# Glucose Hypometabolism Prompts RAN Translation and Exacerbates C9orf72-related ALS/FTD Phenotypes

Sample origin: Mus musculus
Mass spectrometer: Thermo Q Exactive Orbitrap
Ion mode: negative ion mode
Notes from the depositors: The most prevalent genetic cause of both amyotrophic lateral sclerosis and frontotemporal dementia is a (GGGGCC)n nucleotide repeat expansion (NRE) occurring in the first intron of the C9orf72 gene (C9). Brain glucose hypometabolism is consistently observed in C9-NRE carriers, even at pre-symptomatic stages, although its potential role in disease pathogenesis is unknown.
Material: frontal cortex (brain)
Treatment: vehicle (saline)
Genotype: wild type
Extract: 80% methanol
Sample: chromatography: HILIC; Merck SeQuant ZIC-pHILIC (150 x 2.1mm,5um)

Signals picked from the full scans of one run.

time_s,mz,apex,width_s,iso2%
189,356.104,2.9e4,25,-
189,202.026,2.0e4,32,-
191,211.010,7.8e4,17,-
191,113.150,3.8e4,20,-
192,112.980,2.5e5,20,-
192,112.953,2.3e5,7,-
192,116.035,2.0e5,23,-
193,165.056,5.4e4,27,-
194,127.004,5.7e4,82,-
194,286.974,2.4e4,76,-
196,112.979,1.9e5,10,-
196,175.989,4.0e4,14,-
196,80.012,2.4e4,9,-
197,182.046,2.2e5,24,-
197,234.981,3.2e4,9,-
198,135.031,4.3e4,25,-
198,170.944,3.7e4,8,-
198,119.000,2.6e4,37,-
199,172.991,9.0e4,14,-
199,197.963,8.8e4,10,-
201,152.978,9.6e4,13,-
201,101.002,3.6e4,15,-
201,227.202,3.6e4,9,-
201,285.032,3.1e4,11,-
201,210.963,2.2e4,16,-
202,112.992,1.9e5,16,-
202,112.952,1.5e5,4,-
202,125.900,4.6e4,37,-
202,201.918,3.7e4,18,-
202,226.967,3.3e4,6,-
202,153.056,3.3e4,6,-
202,125.046,2.7e4,11,-
202,118.030,2.2e4,11,-
204,122.022,4.9e4,27,-
204,195.992,2.1e4,16,-
206,112.996,5.1e4,14,-
206,132.868,3.6e4,10,-
206,244.965,2.3e4,8,-
207,112.973,8.6e4,21,-
207,113.115,4.3e4,11,-
207,112.855,3.2e4,6,-
207,152.072,2.6e4,104,-
207,111.045,2.1e4,41,-
208,181.062,8.9e4,19,-
208,355.076,2.0e4,18,-
209,110.036,2.6e4,101,-
209,220.945,2.2e4,101,-
211,287.002,7.1e4,17,-
211,187.098,3.6e4,110,-
211,271.057,2.7e4,22,-
212,160.897,1.3e5,15,-
212,222.897,4.0e4,14,-
212,125.900,4.0e4,17,-
212,266.090,2.0e4,18,-
213,116.907,2.9e5,15,-
213,118.904,2.9e5,14,-
213,137.024,2.4e5,8,-
213,162.894,1.5e5,17,-
213,120.901,8.2e4,15,-
213,142.015,2.0e4,95,-
215,116.035,2.2e5,108,-
215,354.105,5.7e4,28,-
215,164.891,4.5e4,13,-
215,224.894,4.2e4,10,-
215,304.079,2.6e4,23,-
215,141.056,2.1e4,98,-
215,172.062,2.0e4,101,-
216,301.104,1.2e5,22,-
217,138.031,2.2e4,100,-
218,241.083,1.3e5,22,-
218,277.060,3.4e4,21,-
218,199.007,2.1e4,20,-
223,276.931,2.9e4,103,-
224,119.030,3.0e4,35,-
224,128.030,3.0e4,28,-
224,145.014,2.1e4,89,-
228,205.035,9.4e4,18,-
228,135.020,2.3e4,108,-
228,144.975,1.9e4,94,-
231,211.072,2.4e4,16,-
233,248.079,4.2e4,20,-
233,113.018,1.9e4,42,-
237,98.949,1.9e4,12,-
239,129.031,1.5e5,14,-
240,188.986,1.4e5,14,-
240,308.100,4.3e4,19,-
243,159.066,6.4e4,34,-
246,236.093,4.3e4,30,-
246,202.108,4.1e4,29,-
246,206.082,3.5e4,27,-
247,135.031,3.8e4,81,-
247,146.966,3.5e4,100,-
248,87.020,6.0e4,19,-
258,128.031,2.5e4,52,-
259,159.030,5.2e4,31,-
259,165.056,4.1e4,23,-
261,168.999,1.9e4,20,-
263,101.061,5.9e4,219,-
267,222.026,3.3e4,20,-
269,125.900,4.0e4,49,-
269,172.098,3.9e4,30,-
270,166.051,1.9e5,16,-
270,119.031,2.9e4,41,-
273,287.089,1.2e5,15,-
273,263.044,5.4e4,16,-
273,290.063,4.2e4,15,-
273,265.041,2.0e4,15,-
274,227.067,1.8e5,16,-
274,122.072,3.5e4,99,-
276,197.852,3.1e4,62,-
276,128.031,2.4e4,51,-
280,183.066,6.5e4,13,-
281,172.830,1.1e5,76,-
281,113.036,6.0e4,121,-
281,151.012,4.3e4,13,-
281,174.829,4.2e4,60,-
281,125.900,4.1e4,15,-
281,195.855,2.8e4,90,-
281,198.054,1.9e4,13,-
282,193.023,5.9e4,13,-
282,112.017,4.0e4,13,-
282,262.955,2.0e4,102,-
284,222.098,1.0e5,15,-
284,114.936,9.7e4,126,-
284,128.038,4.8e4,8,-
284,119.040,2.8e4,19,-
284,128.042,2.2e4,49,-
285,119.030,2.9e4,27,-
285,96.988,2.1e4,111,-
286,295.068,5.6e4,17,-
286,203.093,4.0e4,17,-
286,192.067,3.9e4,27,-
288,116.934,5.5e4,306,-
288,119.039,3.6e4,101,-
288,147.066,3.0e4,16,-
288,119.069,2.2e4,48,-
290,125.900,4.1e4,22,-
290,277.110,2.5e4,12,-
292,220.065,4.8e4,17,-
292,315.106,3.0e4,15,-
293,149.945,2.1e4,55,-
293,143.046,1.9e4,99,-
294,147.947,4.4e4,94,-
294,246.098,2.0e4,16,-
296,159.103,3.4e4,22,-
297,141.011,1.9e4,77,-
301,388.073,2.0e4,12,-
301,328.984,2.0e4,46,-
302,466.051,2.8e4,10,-
302,530.044,2.2e4,11,-
302,142.957,2.0e4,11,-
303,237.092,3.8e4,10,-
303,178.018,2.1e4,9,-
303,128.042,1.9e4,30,-
305,116.972,8.9e4,146,-
305,246.981,7.1e4,107,-
305,269.212,1.9e4,71,-
306,118.969,3.4e4,139,-
306,238.108,3.1e4,11,-
306,119.031,2.9e4,43,-
306,128.031,2.7e4,39,-
306,364.107,2.4e4,11,-
306,294.993,2.1e4,12,-
306,169.051,2.0e4,137,-
307,188.093,9.5e4,16,-
307,157.050,7.5e4,224,-
307,205.035,5.9e4,14,-
307,83.025,4.8e4,97,-
307,126.056,3.0e4,105,-
307,129.032,2.6e4,8,-
307,455.189,2.5e4,13,-
307,127.076,2.3e4,53,-
307,272.097,2.1e4,10,-
308,141.030,5.3e4,264,-
308,816.255,4.1e4,7,-
308,148.044,3.3e4,12,-
308,122.022,2.7e4,32,-
309,116.072,3.0e5,23,-
309,123.902,1.5e5,133,-
309,349.096,1.0e5,18,-
309,161.045,8.5e4,31,-
309,241.217,2.5e4,12,-
311,326.271,1.2e5,17,-
311,441.119,9.3e4,13,-
311,350.071,7.0e4,14,-
311,134.089,6.5e4,19,-
311,173.045,5.6e4,25,-
311,149.028,5.4e4,8,-
311,332.061,4.7e4,17,-
311,615.189,4.1e4,18,-
311,408.101,4.0e4,25,-
311,135.031,3.9e4,43,-
311,170.082,3.2e4,8,-
311,810.275,3.2e4,14,-
311,185.118,3.2e4,14,-
312,231.044,9.6e4,14,-
312,125.900,6.0e4,17,-
312,395.132,5.0e4,14,-
312,328.063,4.5e4,15,-
312,324.048,3.6e4,15,-
